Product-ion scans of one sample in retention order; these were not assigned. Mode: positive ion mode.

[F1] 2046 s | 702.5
peak_list = {362.6: 23, 430.6: 100, 447.2: 4, 498.4: 22, 566.0: 6, 566.6: 50, 634.6: 25, 656.4: 2, 670.4: 5, 688.3: 5}

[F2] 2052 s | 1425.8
peak_list = {773.1: 31, 973.8: 100, 1251.8: 27, 1282.8: 29, 1347.1: 9, 1360.9: 23, 1389.7: 36, 1393.5: 38, 1407.4: 28}

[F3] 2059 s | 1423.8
peak_list = {1078.8: 8, 1177.8: 56, 1190.4: 18, 1191.6: 15, 1285.1: 16, 1290.8: 100, 1366.9: 45, 1423.4: 27}

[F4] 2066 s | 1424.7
peak_list = {460.2: 51, 502.7: 51, 762.6: 33, 1243.6: 100, 1393.2: 77, 1405.6: 22, 1406.3: 18, 1408.5: 11, 1409.2: 16, 1424.7: 78}

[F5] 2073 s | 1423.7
peak_list = {979.1: 100, 1049.1: 17, 1079.1: 47, 1191.2: 49, 1289.8: 91, 1290.6: 48, 1392.3: 84}

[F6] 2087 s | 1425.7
peak_list = {428.6: 26, 429.9: 18, 502.8: 11, 503.7: 43, 773.3: 5, 833.5: 12, 1152.9: 68, 1221.0: 10, 1232.6: 20, 1252.0: 3, 1407.4: 24, 1425.4: 100, 1426.0: 76}

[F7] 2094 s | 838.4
peak_list = {362.7: 9, 430.5: 4, 498.7: 4, 566.6: 18, 578.4: 2, 583.1: 8, 587.1: 3, 592.0: 4, 600.0: 4, 702.4: 14, 770.2: 28, 803.3: 7, 828.8: 3, 838.3: 100}

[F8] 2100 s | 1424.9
peak_list = {534.6: 44, 891.6: 25, 1313.1: 34, 1313.7: 100, 1334.9: 48}

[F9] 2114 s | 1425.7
peak_list = {428.6: 20, 429.8: 9, 503.0: 10, 918.8: 22, 1160.1: 11, 1179.7: 46, 1334.7: 3, 1356.7: 8, 1398.0: 26, 1407.6: 10, 1409.8: 23, 1425.5: 100}

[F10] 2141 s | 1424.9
peak_list = {1103.5: 42, 1191.8: 34, 1322.6: 41, 1334.4: 19, 1354.5: 100, 1355.9: 58, 1396.9: 35, 1406.6: 19}

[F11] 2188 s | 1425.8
peak_list = {429.0: 37, 1425.5: 100}

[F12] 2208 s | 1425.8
peak_list = {1289.0: 100, 1393.4: 17, 1426.2: 63}

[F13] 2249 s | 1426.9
peak_list = {428.6: 37, 429.9: 8, 1207.9: 18, 1397.5: 100, 1426.9: 36}

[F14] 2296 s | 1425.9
peak_list = {1046.6: 100, 1263.5: 5, 1360.5: 16}

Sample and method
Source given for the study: six distinct collections of cyanobacteria
MS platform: LCQ Classic
Preparation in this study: Cyanobacterial extracts fractionated into nine fractions by polarity; LC-MS/MS on an LCQ Classic.
Fraction: C
Project: Molecular networking as a dereplication strategy-Figure 3
